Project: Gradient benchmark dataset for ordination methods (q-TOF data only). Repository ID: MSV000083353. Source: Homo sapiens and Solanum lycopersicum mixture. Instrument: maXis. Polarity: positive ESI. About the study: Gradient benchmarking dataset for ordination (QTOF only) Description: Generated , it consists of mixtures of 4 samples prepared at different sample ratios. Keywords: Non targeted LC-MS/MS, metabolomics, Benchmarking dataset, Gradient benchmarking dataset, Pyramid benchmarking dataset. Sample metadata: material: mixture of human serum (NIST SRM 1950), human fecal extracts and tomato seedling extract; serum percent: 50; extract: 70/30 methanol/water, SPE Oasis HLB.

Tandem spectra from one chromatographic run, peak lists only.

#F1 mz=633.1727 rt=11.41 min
|Product m/z|Int.|
|---|---|
|223.0644|809|
|225.0447|999|
|227.0402|595|
|299.0562|618|
|301.0590|513|
|356.0634|642|
|357.0648|853|
|377.2141|445|
|431.0789|581|
|517.3871|476|

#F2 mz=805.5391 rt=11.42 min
|Product m/z|Int.|
|---|---|
|135.0832|49|
|148.0159|47|
|184.0728|999|
|185.0756|55|
|335.2592|83|
|342.7732|53|
|497.3114|89|
|549.2628|131|
|623.4980|71|

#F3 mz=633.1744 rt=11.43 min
|Product m/z|Int.|
|---|---|
|223.0637|999|
|225.0566|569|
|277.1789|697|
|285.0093|516|
|287.0048|470|
|299.0623|698|
|301.0594|625|
|356.0691|626|
|357.0716|826|
|358.0714|565|

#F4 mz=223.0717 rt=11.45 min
|Product m/z|Int.|
|---|---|
|132.9619|276|
|155.9753|325|
|169.0345|245|
|187.9658|214|
|190.9985|999|
|192.0051|317|
|207.0335|887|
|209.0115|809|
|210.0098|174|
|215.9899|169|

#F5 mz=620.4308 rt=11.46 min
|Product m/z|Int.|
|---|---|
|331.9549|98|
|393.9713|179|
|413.9776|143|
|415.9725|137|
|455.9857|157|
|475.9951|210|
|477.9898|339|
|540.0065|999|
|541.0092|94|
|558.0164|310|

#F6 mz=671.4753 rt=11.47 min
|Product m/z|Int.|
|---|---|
|239.2424|105|
|293.1693|105|
|313.2725|137|
|335.1837|999|
|336.1905|123|
|391.2131|556|
|392.2267|157|
|669.4807|95|

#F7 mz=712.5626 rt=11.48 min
|Product m/z|Int.|
|---|---|
|119.0841|67|
|231.2094|94|
|248.2384|92|
|260.2372|999|
|261.2382|207|
|262.2518|86|
|278.2459|160|
|304.2642|79|
|514.4624|67|
|532.4744|133|

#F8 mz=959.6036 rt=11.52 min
|Product m/z|Int.|
|---|---|
|375.9300|124|
|403.9367|126|
|625.1945|129|
|681.3434|999|
|682.3487|287|
|797.5245|178|

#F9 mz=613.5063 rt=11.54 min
|Product m/z|Int.|
|---|---|
|95.0851|382|
|121.0999|349|
|133.1015|358|
|147.1169|410|
|149.1327|407|
|259.2068|461|
|261.2210|563|
|335.2594|999|
|337.2739|443|
|595.4725|341|

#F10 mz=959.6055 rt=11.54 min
|Product m/z|Int.|
|---|---|
|335.2576|89|
|347.0951|64|
|519.2982|49|
|681.2655|60|
|681.3444|999|
|682.3451|304|
|683.3453|101|
|797.5219|143|
|798.5207|46|

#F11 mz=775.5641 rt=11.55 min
|Product m/z|Int.|
|---|---|
|119.0852|82|
|121.1016|82|
|159.1141|95|
|259.2056|96|
|261.2206|279|
|335.2580|999|
|336.2624|268|
|337.2722|82|
|369.2430|100|
|613.4816|133|

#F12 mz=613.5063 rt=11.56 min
|Product m/z|Int.|
|---|---|
|135.1162|334|
|147.1153|336|
|149.1318|300|
|159.1165|334|
|173.1319|330|
|259.2052|421|
|261.2208|678|
|335.2591|999|
|337.2731|346|
|595.4727|454|

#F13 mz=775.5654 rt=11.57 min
|Product m/z|Int.|
|---|---|
|109.1003|92|
|147.1173|86|
|159.1164|94|
|243.2088|95|
|259.2066|90|
|261.2221|268|
|335.2581|999|
|336.2606|237|
|337.2703|93|
|613.4827|167|

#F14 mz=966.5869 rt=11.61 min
|Product m/z|Int.|
|---|---|
|261.2206|370|
|335.1559|472|
|335.2574|999|
|337.1430|288|
|497.2986|223|
|659.3649|246|
|831.4527|286|
|833.4585|167|
|962.5793|355|
|963.5775|167|

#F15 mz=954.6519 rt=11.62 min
|Product m/z|Int.|
|---|---|
|163.0598|67|
|259.2035|80|
|261.2228|138|
|333.2428|118|
|335.2578|999|
|336.2617|158|
|337.2682|111|
|595.4676|103|
|613.4836|131|
|681.3469|94|

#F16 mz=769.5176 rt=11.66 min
|Product m/z|Int.|
|---|---|
|184.0726|999|
|185.0728|91|
|195.0000|68|
|201.0567|67|
|489.2433|155|
|519.2982|106|
|520.3015|80|
|599.4438|99|
|600.4342|150|
|767.4667|670|

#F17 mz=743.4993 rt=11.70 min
|Product m/z|Int.|
|---|---|
|148.9930|277|
|184.0735|498|
|306.2829|457|
|307.2262|510|
|308.2906|241|
|491.2560|999|
|492.2664|696|
|493.2840|957|
|494.2750|399|
|603.5314|510|

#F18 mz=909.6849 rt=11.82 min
|Product m/z|Int.|
|---|---|
|305.9846|999|
|506.1471|257|

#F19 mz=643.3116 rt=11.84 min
|Product m/z|Int.|
|---|---|
|406.2074|657|
|410.2672|683|
|517.4001|999|
|539.2437|751|

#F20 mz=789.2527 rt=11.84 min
|Product m/z|Int.|
|---|---|
|184.0738|999|
|185.0782|138|
|186.0777|82|
|561.2797|29|
|562.2990|32|
|621.2451|40|
|621.3037|317|
|622.3068|206|
|623.3107|43|
|786.5858|28|

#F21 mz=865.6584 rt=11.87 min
|Product m/z|Int.|
|---|---|
|102.0919|999|
|313.9337|955|
|373.1413|899|
|673.3889|877|

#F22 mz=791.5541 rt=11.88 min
|Product m/z|Int.|
|---|---|
|85.0278|72|
|97.0940|74|
|184.0432|102|
|184.0727|999|
|185.0690|78|
|284.8118|102|
|497.3141|92|
|535.2984|242|
|536.2899|132|
|651.2630|76|

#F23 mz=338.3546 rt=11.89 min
|Product m/z|Int.|
|---|---|
|93.0681|496|
|95.0860|641|
|97.1009|551|
|100.0749|625|
|107.0849|776|
|111.0800|747|
|114.0918|596|
|121.1011|862|
|135.1156|999|
|149.1314|562|

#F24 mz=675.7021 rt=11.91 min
|Product m/z|Int.|
|---|---|
|111.1178|66|
|114.0901|93|
|135.1166|129|
|149.1313|85|
|184.0737|502|
|282.2804|69|
|303.3054|177|
|321.3172|327|
|338.3415|999|
|339.3469|259|

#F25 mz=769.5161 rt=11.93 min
|Product m/z|Int.|
|---|---|
|184.0723|142|
|203.0499|55|
|307.2292|166|
|308.2306|54|
|469.2814|63|
|491.2610|999|
|492.2651|193|
|493.2671|63|
|519.2939|412|
|520.2930|147|

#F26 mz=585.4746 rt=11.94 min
|Product m/z|Int.|
|---|---|
|109.1005|987|
|133.1019|876|
|145.1008|782|
|147.1164|934|
|159.1179|817|
|173.1319|999|
|187.1477|805|
|307.2280|786|
|335.2564|947|
|567.4417|888|

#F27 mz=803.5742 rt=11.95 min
|Product m/z|Int.|
|---|---|
|184.0722|53|
|211.1483|50|
|301.1394|98|
|333.1454|49|
|335.2618|52|
|413.2672|999|
|414.2692|186|
|415.2863|50|
|497.3007|57|
|787.5039|78|

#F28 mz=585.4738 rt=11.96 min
|Product m/z|Int.|
|---|---|
|121.1009|871|
|133.0998|906|
|135.1163|964|
|147.1164|985|
|159.1162|884|
|173.1326|861|
|215.1798|762|
|307.2269|946|
|335.2580|971|
|567.4404|999|

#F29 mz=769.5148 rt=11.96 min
|Product m/z|Int.|
|---|---|
|185.0416|27|
|243.0834|24|
|307.2279|70|
|335.2615|42|
|469.2789|33|
|491.2616|999|
|492.2665|259|
|493.2670|47|
|519.2921|472|
|520.2950|125|

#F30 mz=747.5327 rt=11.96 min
|Product m/z|Int.|
|---|---|
|135.1158|167|
|147.1164|196|
|159.1166|179|
|215.1801|232|
|233.1904|170|
|261.2194|265|
|307.2267|999|
|308.2310|230|
|335.2583|745|
|585.4505|283|

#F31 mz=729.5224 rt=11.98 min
|Product m/z|Int.|
|---|---|
|109.1001|255|
|121.0997|386|
|133.1004|426|
|135.1162|332|
|145.1006|271|
|149.1318|259|
|159.1166|413|
|173.1314|260|
|184.0734|999|
|307.2280|592|

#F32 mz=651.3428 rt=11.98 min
|Product m/z|Int.|
|---|---|
|549.2773|59|
|559.2689|999|
|560.2744|444|
|561.2772|76|
|577.2778|75|
|587.2630|253|
|588.2729|78|
|619.2915|593|
|620.2928|259|
|621.2941|51|

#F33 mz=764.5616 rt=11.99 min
|Product m/z|Int.|
|---|---|
|109.1011|142|
|184.0732|402|
|215.1781|208|
|233.1903|185|
|261.2206|148|
|307.2263|971|
|308.2314|185|
|335.2581|999|
|336.2644|186|
|567.4366|203|

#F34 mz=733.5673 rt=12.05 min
|Product m/z|Int.|
|---|---|
|121.1007|34|
|125.0001|45|
|135.1204|32|
|184.0729|999|
|185.0766|32|
|304.2578|35|
|320.2527|37|
|335.2562|33|
|371.2136|36|
|623.4250|91|

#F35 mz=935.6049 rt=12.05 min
|Product m/z|Int.|
|---|---|
|336.2562|72|
|491.2585|80|
|492.2574|68|
|519.2803|78|
|657.3403|281|
|681.3608|152|
|682.3572|82|
|769.4850|999|
|770.4815|344|
|773.5209|116|

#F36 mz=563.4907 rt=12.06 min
|Product m/z|Int.|
|---|---|
|121.1029|205|
|133.0999|218|
|135.1153|268|
|149.1291|186|
|215.1778|483|
|216.1838|159|
|233.1905|417|
|307.2271|446|
|313.2731|999|
|314.2758|151|

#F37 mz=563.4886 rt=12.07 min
|Product m/z|Int.|
|---|---|
|95.0848|138|
|109.0993|135|
|135.1151|329|
|145.1003|156|
|147.1178|144|
|215.1782|496|
|233.1901|459|
|307.2258|570|
|313.2736|999|
|314.2777|294|

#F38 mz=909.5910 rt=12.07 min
|Product m/z|Int.|
|---|---|
|283.0184|175|
|305.9753|271|
|491.2593|172|
|653.3128|654|
|654.3123|435|
|659.3625|547|
|660.3672|182|
|747.4965|396|
|769.4819|999|
|770.4924|301|

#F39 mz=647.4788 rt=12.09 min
|Product m/z|Int.|
|---|---|
|137.0625|109|
|149.1442|104|
|313.2738|109|
|335.1836|999|
|336.1850|450|
|391.2120|683|
|392.2089|107|
|519.3975|150|
|520.4030|112|
|645.5002|117|

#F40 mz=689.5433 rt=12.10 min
|Product m/z|Int.|
|---|---|
|169.0278|999|

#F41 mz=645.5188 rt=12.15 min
|Product m/z|Int.|
|---|---|
|171.1232|368|
|184.8912|755|
|187.1160|355|
|187.1503|525|
|284.8185|364|
|295.1843|368|
|314.9425|451|
|336.1810|387|
|519.4015|999|

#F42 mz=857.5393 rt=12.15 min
|Product m/z|Int.|
|---|---|
|104.1064|43|
|184.0694|73|
|227.1425|45|
|282.9786|52|
|283.0203|999|
|284.0175|70|
|575.5078|236|
|577.5144|71|
|597.4718|73|
|599.4899|49|

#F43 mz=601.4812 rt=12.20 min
|Product m/z|Int.|
|---|---|
|96.0918|810|
|107.0867|999|
|557.9701|957|
|558.0054|883|

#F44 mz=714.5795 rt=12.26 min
|Product m/z|Int.|
|---|---|
|233.2270|59|
|250.2523|138|
|262.2530|999|
|263.2575|164|
|272.2587|38|
|280.2627|83|
|516.4788|66|
|517.4764|57|
|534.4846|71|
|535.4945|36|

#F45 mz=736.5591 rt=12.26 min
|Product m/z|Int.|
|---|---|
|117.0699|250|
|184.0695|720|
|190.9004|395|
|304.2644|445|
|306.2801|363|
|482.3072|338|
|595.4721|263|
|623.4180|395|
|627.4177|382|
|627.4631|999|

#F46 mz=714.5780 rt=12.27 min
|Product m/z|Int.|
|---|---|
|233.2283|38|
|245.2274|51|
|250.2529|103|
|262.2532|999|
|263.2567|184|
|272.2572|40|
|280.2633|86|
|516.4766|130|
|517.4786|57|
|534.4871|79|

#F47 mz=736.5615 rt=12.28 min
|Product m/z|Int.|
|---|---|
|184.0733|846|
|185.0771|415|
|337.2686|556|
|482.3002|842|
|483.2881|474|
|510.3069|517|
|556.4717|533|
|574.4871|760|
|627.4487|999|
|718.5253|639|

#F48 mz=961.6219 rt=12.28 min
|Product m/z|Int.|
|---|---|
|365.1049|216|
|521.3099|163|
|681.3441|695|
|682.3548|216|
|683.3556|999|
|684.3618|504|
|736.5253|639|
|737.5254|185|
|799.5409|246|
|800.5516|161|

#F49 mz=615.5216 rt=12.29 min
|Product m/z|Int.|
|---|---|
|95.0840|547|
|121.1025|536|
|133.1012|703|
|135.1158|597|
|149.1301|478|
|163.1472|511|
|261.2246|681|
|335.2570|770|
|337.2733|999|
|597.4921|646|

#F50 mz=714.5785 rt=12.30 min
|Product m/z|Int.|
|---|---|
|233.2269|37|
|250.2532|107|
|262.2530|999|
|263.2563|189|
|272.2583|50|
|280.2642|120|
|516.4772|131|
|517.4811|52|
|518.4898|41|
|534.4881|92|

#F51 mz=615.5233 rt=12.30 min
|Product m/z|Int.|
|---|---|
|95.0833|523|
|109.1020|436|
|121.0995|528|
|135.1167|489|
|161.1320|513|
|261.2225|811|
|335.2576|917|
|337.2729|999|
|597.4920|612|
|598.4958|426|

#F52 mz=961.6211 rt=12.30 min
|Product m/z|Int.|
|---|---|
|337.2727|105|
|519.3058|94|
|681.3439|980|
|682.3469|331|
|683.3632|999|
|684.3683|218|
|736.5250|157|
|737.5355|118|
|799.5345|227|
|800.5440|160|

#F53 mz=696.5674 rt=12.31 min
|Product m/z|Int.|
|---|---|
|233.2291|56|
|245.2257|35|
|250.2536|57|
|262.2527|999|
|263.2557|168|
|272.2580|38|
|280.2646|75|
|516.4798|105|
|517.4816|38|
|518.4901|31|

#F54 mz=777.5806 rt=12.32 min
|Product m/z|Int.|
|---|---|
|123.1179|178|
|137.1311|178|
|184.0726|158|
|261.2206|460|
|335.2586|990|
|336.2597|170|
|337.2741|999|
|338.2797|253|
|597.4933|206|
|615.4996|268|

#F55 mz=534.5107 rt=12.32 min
|Product m/z|Int.|
|---|---|
|109.0987|34|
|110.1103|44|
|193.1963|37|
|250.2504|203|
|262.1559|40|
|262.2537|999|
|263.2603|164|
|264.2615|55|
|280.2668|144|
|282.2884|61|

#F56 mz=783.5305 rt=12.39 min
|Product m/z|Int.|
|---|---|
|184.0735|999|
|185.0738|43|
|505.2745|51|
|519.2900|28|

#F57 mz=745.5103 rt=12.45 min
|Product m/z|Int.|
|---|---|
|148.9989|150|
|184.0703|710|
|262.2506|832|
|307.2232|179|
|416.2105|243|
|491.2629|999|
|495.2882|299|
|534.4974|165|
|550.5209|175|
|603.5327|156|

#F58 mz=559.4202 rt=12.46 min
|Product m/z|Int.|
|---|---|
|95.0875|993|
|133.1011|664|
|205.1954|686|
|215.1802|983|
|247.1322|627|
|303.1562|946|
|307.2221|951|
|311.2574|999|
|469.4111|633|
|543.4531|616|

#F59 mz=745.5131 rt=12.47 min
|Product m/z|Int.|
|---|---|
|121.0961|87|
|184.0713|387|
|237.2210|88|
|307.2270|151|
|491.2624|999|
|492.2675|494|
|493.2706|148|
|495.2903|806|
|496.2954|145|
|550.5189|185|

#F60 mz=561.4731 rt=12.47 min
|Product m/z|Int.|
|---|---|
|121.1015|242|
|135.1161|384|
|215.1801|324|
|233.1912|310|
|247.1310|269|
|303.1553|260|
|307.2242|367|
|311.2560|321|
|543.4368|311|
|559.3987|999|

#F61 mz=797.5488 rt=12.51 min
|Product m/z|Int.|
|---|---|
|117.0905|199|
|127.0365|141|
|184.0727|999|
|277.1630|136|
|311.1484|136|
|517.2742|148|
|518.2947|226|
|519.2508|156|
|519.2967|250|
|795.5017|908|

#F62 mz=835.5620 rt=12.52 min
|Product m/z|Int.|
|---|---|
|95.0858|73|
|109.0996|91|
|123.1153|60|
|184.0737|156|
|263.2388|100|
|313.2716|108|
|575.5038|999|
|576.5070|328|
|577.5044|86|
|833.4686|77|

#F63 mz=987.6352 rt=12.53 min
|Product m/z|Int.|
|---|---|
|190.9011|436|
|336.2589|400|
|681.3516|783|
|682.3437|999|
|709.3767|858|

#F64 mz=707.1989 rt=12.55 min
|Product m/z|Int.|
|---|---|
|169.0226|368|
|184.0746|326|
|261.2259|285|
|299.0587|280|
|300.0574|325|
|355.0734|301|
|357.0675|425|
|595.4799|999|
|596.4733|301|
|597.4861|289|

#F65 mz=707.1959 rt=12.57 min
|Product m/z|Int.|
|---|---|
|223.0629|950|
|224.0648|634|
|299.0597|678|
|300.0613|869|
|301.0605|476|
|355.0699|603|
|356.0679|448|
|357.0730|999|
|595.4749|789|
|596.4775|458|

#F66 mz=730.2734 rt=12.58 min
|Product m/z|Int.|
|---|---|
|134.9835|184|
|149.1333|86|
|184.0743|999|
|275.2040|74|
|359.0330|91|
|505.3717|93|
|505.3981|132|
|589.4705|75|
|617.4448|175|
|618.4697|128|

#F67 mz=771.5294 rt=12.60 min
|Product m/z|Int.|
|---|---|
|184.0738|999|
|277.1803|320|
|309.2350|111|
|313.2671|168|
|335.2578|144|
|493.2801|889|
|494.2821|378|
|519.2920|576|
|520.2958|223|
|769.4762|154|

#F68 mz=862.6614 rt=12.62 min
|Product m/z|Int.|
|---|---|
|252.2673|126|
|264.2679|999|
|265.2737|156|
|282.2780|162|
|283.0169|106|
|284.0187|44|
|502.4968|68|
|520.5090|308|
|521.5129|193|
|844.6230|68|

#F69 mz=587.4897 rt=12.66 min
|Product m/z|Int.|
|---|---|
|95.0844|699|
|109.1005|663|
|121.1006|627|
|135.1156|812|
|149.1326|913|
|161.1326|583|
|261.2229|779|
|309.2424|999|
|335.2579|990|
|569.4573|832|

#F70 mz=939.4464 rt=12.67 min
|Product m/z|Int.|
|---|---|
|81.0325|22|
|309.2387|24|
|491.2682|31|
|493.2748|120|
|494.2765|29|
|519.2740|44|
|771.3271|23|
|771.4990|999|
|772.5061|443|
|773.5101|122|

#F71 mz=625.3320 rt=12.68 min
|Product m/z|Int.|
|---|---|
|331.9555|24|
|393.9699|42|
|455.9883|34|
|475.9949|40|
|477.9901|61|
|540.0074|161|
|541.0090|42|
|558.0194|47|
|622.0291|999|
|623.0324|331|

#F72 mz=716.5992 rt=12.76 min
|Product m/z|Int.|
|---|---|
|121.0993|126|
|262.2549|126|
|264.2673|202|
|272.2589|127|
|282.2771|155|
|283.2858|103|
|518.4898|124|
|536.5046|999|
|537.4999|216|
|554.5225|123|

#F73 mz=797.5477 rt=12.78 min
|Product m/z|Int.|
|---|---|
|145.0494|26|
|145.1049|30|
|184.0722|133|
|261.2221|44|
|335.2596|154|
|336.2573|38|
|497.3083|59|
|519.2913|999|
|520.2968|345|
|521.3037|53|

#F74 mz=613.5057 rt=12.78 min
|Product m/z|Int.|
|---|---|
|109.1009|585|
|121.1014|408|
|145.1000|351|
|147.1161|713|
|261.2206|575|
|333.2443|351|
|335.2561|999|
|337.2708|361|
|539.4462|358|
|595.4677|494|

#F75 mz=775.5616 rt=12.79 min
|Product m/z|Int.|
|---|---|
|107.0842|133|
|159.1156|123|
|161.1325|147|
|173.1335|114|
|261.2222|320|
|262.2263|117|
|335.2576|999|
|336.2591|216|
|337.2734|112|
|613.4769|187|

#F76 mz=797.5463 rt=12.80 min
|Product m/z|Int.|
|---|---|
|185.0409|25|
|203.0545|25|
|243.0806|23|
|335.2562|68|
|336.2644|21|
|497.3101|25|
|519.2930|999|
|520.2955|292|
|521.3000|71|

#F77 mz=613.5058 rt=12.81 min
|Product m/z|Int.|
|---|---|
|109.1005|444|
|121.1004|400|
|133.0996|457|
|135.1158|452|
|161.1318|407|
|259.2045|552|
|261.2215|782|
|335.2587|999|
|337.2733|521|
|595.4711|554|

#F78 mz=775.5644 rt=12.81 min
|Product m/z|Int.|
|---|---|
|133.0983|88|
|135.1160|97|
|147.1162|87|
|149.1324|85|
|259.2061|105|
|261.2211|293|
|335.2585|999|
|336.2607|218|
|369.2430|96|
|613.4822|151|

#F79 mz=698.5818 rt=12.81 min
|Product m/z|Int.|
|---|---|
|250.2527|72|
|256.2631|34|
|262.2528|999|
|263.2547|184|
|264.2616|25|
|280.2638|140|
|500.4806|39|
|518.4966|57|
|519.4958|35|
|680.5430|29|

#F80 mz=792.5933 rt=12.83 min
|Product m/z|Int.|
|---|---|
|121.1005|76|
|184.0730|168|
|243.2120|68|
|259.2079|91|
|261.2206|151|
|335.2584|999|
|336.2613|252|
|337.2709|74|
|519.2911|138|
|595.4766|93|

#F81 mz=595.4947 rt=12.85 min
|Product m/z|Int.|
|---|---|
|107.0857|96|
|283.2685|81|
|309.3256|166|
|310.3095|999|
|311.3105|282|
|312.3275|122|
|327.3322|177|
|328.3411|119|
|340.3548|65|
|539.4592|76|

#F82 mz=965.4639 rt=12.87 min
|Product m/z|Int.|
|---|---|
|335.2497|25|
|519.2864|132|
|520.2983|53|
|797.3359|26|
|797.5142|999|
|798.4112|56|
|798.5171|538|
|799.5229|117|
|800.5170|26|

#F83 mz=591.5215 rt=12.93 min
|Product m/z|Int.|
|---|---|
|95.0846|136|
|109.0999|125|
|149.1318|138|
|173.1321|122|
|261.2225|515|
|310.3114|236|
|313.2734|999|
|314.2767|275|
|335.2562|622|
|336.2612|149|

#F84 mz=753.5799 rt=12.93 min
|Product m/z|Int.|
|---|---|
|137.1347|83|
|149.1311|70|
|239.2378|95|
|261.2208|351|
|262.2271|108|
|313.2735|999|
|314.2765|250|
|335.2584|499|
|336.2635|185|
|627.4597|83|

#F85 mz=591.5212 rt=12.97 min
|Product m/z|Int.|
|---|---|
|95.0844|109|
|109.1000|157|
|149.1313|110|
|243.2104|126|
|261.2216|679|
|262.2249|122|
|313.2737|999|
|314.2769|268|
|335.2585|733|
|336.2621|178|

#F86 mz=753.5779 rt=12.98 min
|Product m/z|Int.|
|---|---|
|149.1320|101|
|243.2125|90|
|261.2209|425|
|262.2274|72|
|313.2732|999|
|314.2778|160|
|335.2572|592|
|336.2626|147|
|573.4885|120|
|574.4897|73|

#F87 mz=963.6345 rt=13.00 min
|Product m/z|Int.|
|---|---|
|314.2732|124|
|337.2813|153|
|347.0938|217|
|365.1133|108|
|683.3597|999|
|684.3762|269|

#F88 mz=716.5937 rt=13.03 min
|Product m/z|Int.|
|---|---|
|252.2684|204|
|253.2713|54|
|264.2683|999|
|265.2704|149|
|272.2590|52|
|282.2781|122|
|506.4915|54|
|518.4938|141|
|519.4963|61|
|536.5035|47|

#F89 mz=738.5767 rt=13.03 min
|Product m/z|Int.|
|---|---|
|117.0932|275|
|149.0037|255|
|175.1359|349|
|184.0735|398|
|306.2754|320|
|625.4458|999|
|626.4340|572|
|627.4470|614|

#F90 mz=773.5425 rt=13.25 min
|Product m/z|Int.|
|---|---|
|109.1032|149|
|157.1212|149|
|184.0728|999|
|277.1881|419|
|313.2793|224|
|437.1872|213|
|493.2682|177|
|495.2887|547|
|613.4450|253|
|614.4393|199|

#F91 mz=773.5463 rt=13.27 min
|Product m/z|Int.|
|---|---|
|184.0741|657|
|185.0752|147|
|243.0856|173|
|335.2622|158|
|495.2909|999|
|496.3001|331|
|497.3031|172|
|519.2919|474|
|520.2950|198|
|521.2956|165|

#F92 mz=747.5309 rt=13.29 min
|Product m/z|Int.|
|---|---|
|81.0692|88|
|184.0745|82|
|307.2272|84|
|311.2599|170|
|335.2613|102|
|491.2624|999|
|492.2625|166|
|493.2609|103|
|497.3110|677|
|498.3051|195|

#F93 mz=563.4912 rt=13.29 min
|Product m/z|Int.|
|---|---|
|107.0867|163|
|121.1037|154|
|135.1173|137|
|149.1326|195|
|215.1802|447|
|233.1906|500|
|234.1883|127|
|307.2239|371|
|313.2734|999|
|314.2749|175|

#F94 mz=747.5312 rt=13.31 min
|Product m/z|Int.|
|---|---|
|184.0717|34|
|243.0848|65|
|307.2253|68|
|313.2703|60|
|469.2812|48|
|491.2623|999|
|492.2651|273|
|493.2653|50|
|497.3087|548|
|498.3112|116|

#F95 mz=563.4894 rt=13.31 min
|Product m/z|Int.|
|---|---|
|121.0988|139|
|135.1164|269|
|149.1304|166|
|159.1168|141|
|173.1318|143|
|215.1798|476|
|233.1903|453|
|307.2271|560|
|313.2739|999|
|314.2782|171|

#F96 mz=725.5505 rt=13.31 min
|Product m/z|Int.|
|---|---|
|135.1165|114|
|147.1125|99|
|159.1136|88|
|215.1792|347|
|233.1886|139|
|307.2254|413|
|308.2339|102|
|313.2744|999|
|314.2782|130|
|545.4594|96|

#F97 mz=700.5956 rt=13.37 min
|Product m/z|Int.|
|---|---|
|184.0735|163|
|245.1546|45|
|252.2655|112|
|264.2681|999|
|265.2714|237|
|282.2793|140|
|283.2815|61|
|520.4959|47|
|521.5096|61|
|682.5561|78|

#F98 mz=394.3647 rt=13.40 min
|Product m/z|Int.|
|---|---|
|134.0963|999|
|261.1133|217|
|322.2458|246|
|323.2589|319|

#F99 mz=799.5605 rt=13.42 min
|Product m/z|Int.|
|---|---|
|99.0798|83|
|173.1279|58|
|184.0714|74|
|337.2733|143|
|519.2947|609|
|520.2946|236|
|521.3066|999|
|522.3096|295|
|637.4875|70|
|797.5154|250|

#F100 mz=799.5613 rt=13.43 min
|Product m/z|Int.|
|---|---|
|127.0405|46|
|203.0517|47|
|263.2349|63|
|335.2578|59|
|337.2787|68|
|519.2941|814|
|520.2975|311|
|521.3073|999|
|522.3115|283|
|523.3114|43|
